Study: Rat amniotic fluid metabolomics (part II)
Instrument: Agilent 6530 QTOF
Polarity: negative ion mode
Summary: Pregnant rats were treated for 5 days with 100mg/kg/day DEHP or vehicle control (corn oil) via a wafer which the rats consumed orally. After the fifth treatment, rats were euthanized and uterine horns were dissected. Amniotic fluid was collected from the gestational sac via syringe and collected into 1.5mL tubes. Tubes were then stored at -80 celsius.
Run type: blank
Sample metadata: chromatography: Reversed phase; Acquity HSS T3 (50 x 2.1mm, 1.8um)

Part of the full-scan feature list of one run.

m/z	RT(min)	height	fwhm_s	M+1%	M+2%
590.366	22.56	2.1e4	3	-	-
776.582	22.56	2.1e4	3	47	-
299.223	22.56	2.1e4	3	17	-
599.507	22.56	1.5e4	5	43	16
585.492	22.56	1.5e4	4	43	25
529.423	22.56	1.4e4	3	40	-
591.383	22.56	1.4e4	3	-	-
451.342	22.56	1.3e4	7	30	20
354.147	22.56	1.1e4	4	26	10
372.117	22.57	1.3e4	3	-	-
552.368	22.60	5.3e4	3	31	8
130.944	22.61	8.4e4	14	13	5
100.934	22.61	6.1e4	15	12	4
367.247	22.61	1.7e4	12	27	46
381.261	22.61	1.6e4	8	28	42
489.358	22.61	2.6e4	5	33	-
377.273	22.63	5.3e4	10	27	19
636.351	22.63	2.1e4	4	36	-
431.317	22.63	1.3e4	4	33	-
558.334	22.64	4.1e4	5	32	39
654.309	22.64	1.1e4	5	46	13
568.364	22.65	6.5e5	4	29	6
480.311	22.65	2.6e5	3	25	4
241.217	22.65	2.4e4	3	20	-
327.234	22.67	5.7e5	3	22	3
850.597	22.67	2.8e4	2	54	17
659.507	22.67	1.2e4	4	49	27
826.597	22.68	3.3e4	3	53	15
395.221	22.68	1.6e4	3	29	-
653.455	22.68	1.6e4	2	48	20
303.234	22.69	1.3e6	3	22	3
511.401	22.69	4.8e4	4	32	23
363.209	22.69	3.8e4	2	23	34
371.222	22.69	3.7e4	3	25	-
635.509	22.69	2.4e4	3	46	24
629.455	22.69	2.2e4	2	41	21
666.397	22.69	1.7e4	3	-	-
403.158	22.69	1.3e4	3	43	17
690.397	22.69	1.1e4	2	-	-
339.209	22.70	9.5e4	3	20	33
439.345	22.70	4.5e4	5	30	16
419.317	22.70	3.4e4	3	31	-
605.454	22.70	2.7e4	3	37	-
802.597	22.70	2.6e4	3	50	14
485.383	22.70	2.4e4	2	25	-
395.315	22.70	1.3e4	3	29	10
667.409	22.70	1.1e4	3	-	-
279.234	22.71	3.1e6	3	21	2
315.210	22.71	1.5e5	3	19	34
311.169	22.71	1.3e5	3	18	7
379.159	22.71	8.9e4	3	31	8
347.221	22.71	6.9e4	4	20	3
116.929	22.71	6.7e4	3	-	-
465.358	22.71	6.0e4	4	29	-
611.506	22.71	5.8e4	3	43	23
581.455	22.71	4.6e4	3	39	-
325.238	22.71	4.3e4	3	21	-
642.397	22.71	4.1e4	3	-	-
443.317	22.71	4.0e4	4	33	-
625.523	22.71	3.8e4	3	43	14
463.343	22.71	3.5e4	6	28	-
643.412	22.71	3.2e4	3	33	11
535.400	22.71	2.4e4	4	35	-
453.358	22.71	1.4e4	6	33	-
379.266	22.71	1.4e4	4	-	-
483.368	22.71	1.4e4	4	33	-
507.368	22.71	1.3e4	3	-	-
560.473	22.71	1.2e4	2	-	-
440.077	22.71	1.1e4	3	-	-
895.631	22.71	1.1e4	3	68	63
398.133	22.71	8.1e4	3	29	37
515.375	22.71	2.3e4	3	34	-
337.192	22.71	1.5e4	3	20	-
877.659	22.71	1.1e4	3	56	21
442.073	22.71	1.1e4	3	-	-
267.233	22.76	3.4e4	3	20	4
509.385	22.77	1.6e4	9	35	-
329.249	22.78	1.1e5	3	24	3
464.319	22.78	3.3e4	3	-	-
637.344	22.80	1.4e4	4	-	-
559.399	22.81	2.5e4	5	40	-
537.418	22.82	2.8e5	4	34	-
367.244	22.82	5.3e4	3	26	48
587.507	22.82	3.3e4	3	-	-
144.923	22.82	3.0e4	16	15	-
421.333	22.82	2.8e4	7	30	-
299.259	22.82	1.7e4	4	16	-
313.187	22.82	1.6e4	4	18	-
481.319	22.82	1.5e4	4	34	57
255.234	22.83	1.8e6	2	18	2
445.334	22.83	3.2e5	4	29	-
539.433	22.83	2.7e5	3	33	7
305.250	22.83	2.2e5	2	20	2
311.169	22.83	1.4e5	3	19	-
447.348	22.83	1.2e5	3	-	-
301.239	22.83	9.7e4	2	20	6
374.133	22.83	7.5e4	3	29	35
116.929	22.83	7.4e4	3	-	-
355.159	22.83	7.1e4	3	33	8
517.391	22.83	6.5e4	3	36	-
391.288	22.83	5.6e4	14	25	10
601.524	22.83	5.5e4	3	43	13
511.469	22.83	5.2e4	2	-	-
323.221	22.83	4.2e4	3	18	-
291.210	22.83	2.9e4	3	18	36
594.400	22.83	2.5e4	3	-	-
433.333	22.83	2.4e4	4	31	-
519.405	22.83	2.4e4	7	-	-
533.452	22.83	2.4e4	2	36	-
383.257	22.83	2.3e4	10	27	-
595.428	22.83	2.2e4	2	38	-
341.229	22.83	1.8e4	3	25	35
561.414	22.83	1.7e4	6	38	-
459.347	22.83	1.4e4	3	32	-
609.473	22.83	1.2e4	3	54	70
638.420	22.83	1.0e4	3	-	-
329.249	22.84	7.1e4	3	23	-
511.403	22.84	3.9e4	3	33	-
565.448	22.84	2.6e4	3	37	-
101.935	22.84	1.6e4	11	-	-
365.227	22.84	1.5e4	3	24	-
467.375	22.85	2.0e5	6	30	-
489.358	22.85	2.0e4	7	32	-
134.894	22.86	1.4e4	22	14	-
591.464	22.90	1.4e5	4	38	-
573.453	22.90	6.0e4	4	39	-
281.249	22.91	3.6e6	3	21	2
447.349	22.91	1.8e5	3	30	-
317.225	22.91	1.6e5	3	19	34
311.169	22.91	1.4e5	4	18	6
381.174	22.91	1.0e5	4	35	9
327.257	22.91	9.5e4	3	21	4
116.928	22.91	7.8e4	4	-	-
563.503	22.91	7.4e4	2	38	-
627.539	22.91	6.9e4	3	44	14
423.348	22.91	4.3e4	3	29	10
465.358	22.91	4.3e4	3	32	-
646.427	22.91	3.8e4	3	-	-
411.348	22.91	3.1e4	3	27	-
435.348	22.91	2.9e4	3	34	14
589.447	22.91	1.9e4	4	46	-
339.207	22.91	1.8e4	4	19	34
438.140	22.91	1.3e4	3	32	68
471.346	22.91	1.2e4	4	34	-
469.355	22.91	1.1e4	3	-	-
454.203	22.91	1.1e4	4	38	-
400.148	22.91	1.0e5	4	31	36
349.236	22.91	6.7e4	3	21	4
381.256	22.91	6.4e4	3	26	-
585.486	22.91	5.2e4	3	38	-
449.363	22.91	4.2e4	12	30	8
491.374	22.91	3.6e4	3	32	-
647.446	22.91	3.3e4	3	36	11
519.405	22.91	3.0e4	3	35	-
567.463	22.91	2.2e4	8	38	-
521.420	22.91	1.8e4	4	33	-
883.707	22.91	1.4e4	3	64	23
690.453	22.91	1.4e4	3	57	-
442.094	22.91	1.1e4	3	23	101
393.282	22.91	1.1e4	2	24	-
662.422	22.91	1.1e4	3	62	24
653.472	22.91	1.0e4	4	46	-
130.944	22.92	1.9e5	11	12	-
100.934	22.92	1.4e5	11	-	-
473.363	22.92	2.6e4	8	31	-
331.264	22.95	3.9e4	3	23	3
493.390	22.96	3.3e4	8	34	-
575.468	22.98	1.7e4	13	38	-
269.249	22.99	3.4e4	3	19	-
425.364	23.01	5.5e4	3	29	7
307.265	23.01	4.4e4	3	20	3
615.462	23.02	2.8e4	8	38	-
693.405	23.02	2.3e4	7	54	-
593.481	23.03	2.8e5	6	39	-
295.264	23.07	1.3e4	3	23	-
521.421	23.10	1.5e4	12	39	-
475.379	23.10	1.1e4	9	38	-
495.406	23.11	4.8e4	4	33	8
451.379	23.12	1.2e4	6	34	9
595.496	23.14	1.9e5	6	37	9
617.476	23.14	2.1e4	8	39	11
695.419	23.14	1.9e4	5	56	26
501.395	23.15	1.5e4	6	37	-
329.269	23.16	1.8e4	5	23	-
283.265	23.17	5.1e5	4	18	2
402.164	23.17	6.3e4	3	27	38
383.190	23.17	6.0e4	3	35	9
351.252	23.17	3.3e4	4	20	3
573.453	23.17	2.8e4	10	41	-
319.241	23.17	2.5e4	3	22	-
650.459	23.17	2.2e4	3	-	-
651.478	23.17	2.0e4	3	41	11
589.518	23.17	2.0e4	3	42	-
321.234	23.17	1.0e4	2	19	-
411.384	23.18	1.1e4	3	32	-
413.219	23.18	1.0e4	5	28	7
818.556	23.22	3.3e4	3	45	14
711.176	23.22	2.1e4	4	51	18
581.241	23.22	1.3e4	4	37	-
283.109	23.23	9.3e4	4	19	2
